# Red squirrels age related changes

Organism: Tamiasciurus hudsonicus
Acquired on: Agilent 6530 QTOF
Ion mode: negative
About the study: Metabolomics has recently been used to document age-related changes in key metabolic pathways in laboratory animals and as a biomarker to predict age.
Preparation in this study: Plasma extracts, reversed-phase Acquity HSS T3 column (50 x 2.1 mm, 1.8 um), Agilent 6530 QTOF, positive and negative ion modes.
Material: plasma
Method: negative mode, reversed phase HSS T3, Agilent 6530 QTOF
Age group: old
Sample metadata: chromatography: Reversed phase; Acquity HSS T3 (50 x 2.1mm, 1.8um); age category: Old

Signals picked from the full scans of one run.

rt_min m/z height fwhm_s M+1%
22.18 544.268 4.8e3 3 -
22.19 441.320 4.5e3 4 29
22.19 399.188 3.6e3 6 39
22.19 269.212 3.1e3 6 20
22.19 491.302 1.7e3 4 -
22.19 451.308 9.6e3 4 -
22.19 225.186 8.1e3 3 13
22.19 626.279 5.5e3 3 37
22.19 480.316 4.6e3 4 -
22.19 614.339 1.9e3 6 -
22.20 608.320 1.0e4 3 30
22.20 351.254 6.8e3 3 26
22.20 455.263 3.0e3 8 -
22.21 365.267 9.3e3 3 39
22.21 397.295 8.4e3 3 -
22.21 361.238 6.1e3 4 26
22.21 659.416 3.0e3 3 41
22.21 357.219 2.1e3 4 -
22.21 439.306 2.0e3 8 -
22.21 570.320 2.0e3 3 -
22.21 845.577 1.8e3 3 -
22.21 437.314 1.7e3 3 -
22.22 375.254 1.2e4 3 27
22.22 257.212 8.1e3 3 19
22.22 546.318 3.5e3 3 -
22.22 305.248 3.2e3 3 -
22.22 331.263 2.9e3 3 24
22.22 868.573 2.7e3 4 57
22.22 333.222 2.3e3 6 -
22.22 398.293 2.3e3 3 -
22.22 894.587 2.2e3 3 60
22.23 213.185 5.8e3 3 -
22.23 595.385 4.5e3 4 39
22.23 622.291 2.7e3 6 49
22.23 700.307 2.6e3 5 45
22.23 309.177 2.1e3 2 -
22.23 459.307 1.9e3 8 -
22.24 347.259 4.6e3 3 -
22.24 409.293 3.2e3 7 28
22.24 379.268 2.1e3 6 -
22.24 117.929 2.0e3 5 -
22.24 387.244 2.0e3 6 -
22.24 593.274 1.9e3 9 -
22.24 840.521 1.9e3 3 42
22.24 98.939 1.8e3 6 -
22.24 580.316 8.8e3 4 35
22.24 369.237 2.6e3 8 -
22.24 870.584 2.3e3 6 50
22.24 904.570 2.2e3 3 49
22.25 908.602 1.0e4 3 55
22.25 658.333 3.7e3 4 38
22.25 906.585 3.5e3 3 48
22.25 134.893 3.3e3 4 -
22.25 453.225 3.3e3 2 -
22.25 101.935 3.3e3 6 -
22.25 174.955 2.9e3 5 -
22.25 465.312 2.7e3 5 41
22.25 930.590 2.0e3 4 53
22.26 116.928 1.3e4 7 -
22.26 749.497 8.0e3 3 48
22.26 463.179 6.2e3 3 40
22.26 727.515 4.8e3 3 50
22.26 421.215 4.4e3 3 -
22.26 381.261 4.4e3 5 30
22.26 446.178 2.5e3 5 -
22.26 279.164 2.4e3 8 -
22.26 128.949 2.4e3 5 -
22.26 509.347 2.2e3 5 -
22.26 599.319 2.0e3 8 -
22.26 443.196 1.9e3 3 -
22.26 485.163 1.8e3 3 -
22.27 502.294 6.5e3 4 -
22.27 411.311 4.7e3 4 23
22.27 453.315 3.5e3 3 -
22.27 665.392 2.5e3 2 45
22.27 523.361 2.1e3 4 -
22.28 339.254 1.2e4 3 22
22.28 577.376 1.1e4 3 -
22.28 614.345 8.8e3 3 34
22.28 598.291 4.3e3 2 -
22.28 880.566 4.3e3 3 -
22.28 469.348 3.6e3 3 -
22.28 409.285 2.6e3 4 -
22.28 816.510 2.5e3 7 52
22.29 626.277 1.0e4 5 36
22.29 461.327 8.0e3 4 34
22.29 376.155 6.6e3 3 -
22.29 487.294 5.4e3 4 34
22.29 613.266 3.0e3 6 -
22.29 806.501 2.8e3 8 -
22.29 511.296 2.8e3 5 -
22.29 670.289 1.7e3 7 48
22.31 526.294 1.3e4 3 -
22.32 271.227 9.4e3 4 19
22.32 729.420 4.3e3 4 49
22.32 816.520 2.0e3 5 -
22.33 947.611 1.2e4 3 52
22.33 299.203 9.2e3 4 24
22.33 794.538 4.5e3 3 57
22.33 631.476 2.1e3 3 -
22.34 295.228 9.7e3 3 17
22.34 520.268 2.2e3 4 -
22.34 645.490 2.0e3 2 51
22.34 807.504 1.7e3 7 -
22.34 413.271 5.4e3 3 34
22.34 973.625 4.6e3 3 63
22.34 455.333 4.2e3 5 31
22.34 770.531 3.1e3 3 -
22.35 997.628 6.0e3 4 52
22.35 800.511 3.2e3 5 43
22.35 607.468 2.1e3 3 -
22.35 820.553 1.8e3 5 62
22.36 658.334 1.2e4 4 36
22.36 423.311 1.2e4 4 35
22.36 319.192 8.4e3 3 18
22.36 676.299 5.8e3 4 40
22.36 351.253 4.6e3 3 20
22.36 796.548 4.3e3 3 49
22.36 325.274 4.0e3 5 -
22.36 746.534 3.2e3 3 49
22.36 597.491 3.1e3 3 59
22.36 598.291 2.5e3 5 -
22.36 323.174 2.0e3 8 -
22.36 331.260 1.9e3 3 -
22.37 460.285 7.0e3 3 -
22.37 850.529 4.0e3 3 47
22.37 583.475 3.8e3 3 33
22.37 380.132 3.6e3 3 -
22.37 662.277 3.5e3 4 56
22.37 351.129 3.3e3 3 -
22.37 648.307 2.7e3 3 -
22.37 726.322 2.4e3 3 32
22.37 424.155 2.2e3 4 -
22.37 399.132 2.2e3 3 -
22.37 313.271 2.1e3 5 -
22.37 570.290 1.9e3 3 -
22.37 323.257 1.7e3 7 -
22.37 477.318 1.7e3 2 -
22.37 599.317 1.7e3 3 -
22.38 463.340 1.2e4 3 -
22.38 365.268 7.9e3 6 30
22.38 578.346 6.7e3 3 -
22.38 433.297 4.2e3 6 30
22.38 297.238 3.8e3 4 -
22.38 579.359 3.1e3 4 -
22.39 682.335 5.6e3 3 -
22.39 389.269 5.4e3 9 30
22.39 606.319 5.1e3 2 40
22.39 375.255 2.5e3 5 32
22.39 439.327 2.4e3 8 26
22.39 874.527 2.3e3 2 54
22.39 700.294 2.0e3 3 -
22.39 469.338 1.8e3 5 -
22.39 451.310 1.1e4 3 -
22.39 550.352 9.4e3 3 -
22.39 551.363 5.5e3 3 35
22.39 367.246 5.5e3 4 -
22.39 341.269 3.7e3 4 -
22.39 594.285 3.0e3 3 -
22.39 383.258 2.5e3 3 -
22.39 443.280 2.3e3 3 -
22.39 174.956 2.0e3 5 -
22.39 623.448 1.8e3 6 51
22.39 163.897 1.8e3 4 -
22.39 119.908 1.7e3 3 -
22.39 505.348 1.7e3 5 -
22.40 373.167 6.5e3 5 20
22.40 321.238 6.0e3 6 -
22.40 544.314 2.4e3 3 39
22.41 826.528 9.5e3 5 50
22.41 473.364 8.8e3 3 38
22.41 638.278 6.0e3 7 38
22.41 696.307 2.3e3 5 -
22.41 173.927 2.1e3 7 -
22.41 129.936 1.8e3 7 -
22.42 652.292 9.7e3 6 42
22.42 350.272 1.7e3 3 -
22.43 506.326 9.8e3 5 35
22.44 400.216 8.9e3 4 -
22.44 399.276 6.3e3 3 -
22.44 421.201 1.8e3 3 -
22.44 385.240 4.0e3 3 30
22.44 508.249 2.0e3 4 -
22.45 546.286 7.3e3 3 -
22.45 930.643 5.3e3 3 55
22.45 946.675 5.1e3 3 56
22.45 447.309 3.9e3 10 28
22.45 888.595 3.1e3 3 65
22.45 957.599 2.7e3 2 -
22.45 578.220 2.5e3 3 39
22.45 910.613 2.2e3 6 55
22.45 904.628 2.0e3 3 -
22.45 215.165 1.9e3 3 -
22.46 832.517 4.2e3 7 52
22.46 293.212 3.8e3 5 19
22.46 987.643 3.1e3 3 -
22.46 441.322 2.7e3 3 28
22.46 547.298 2.1e3 4 -
22.46 536.250 1.8e3 4 -
22.47 297.243 1.1e4 3 24
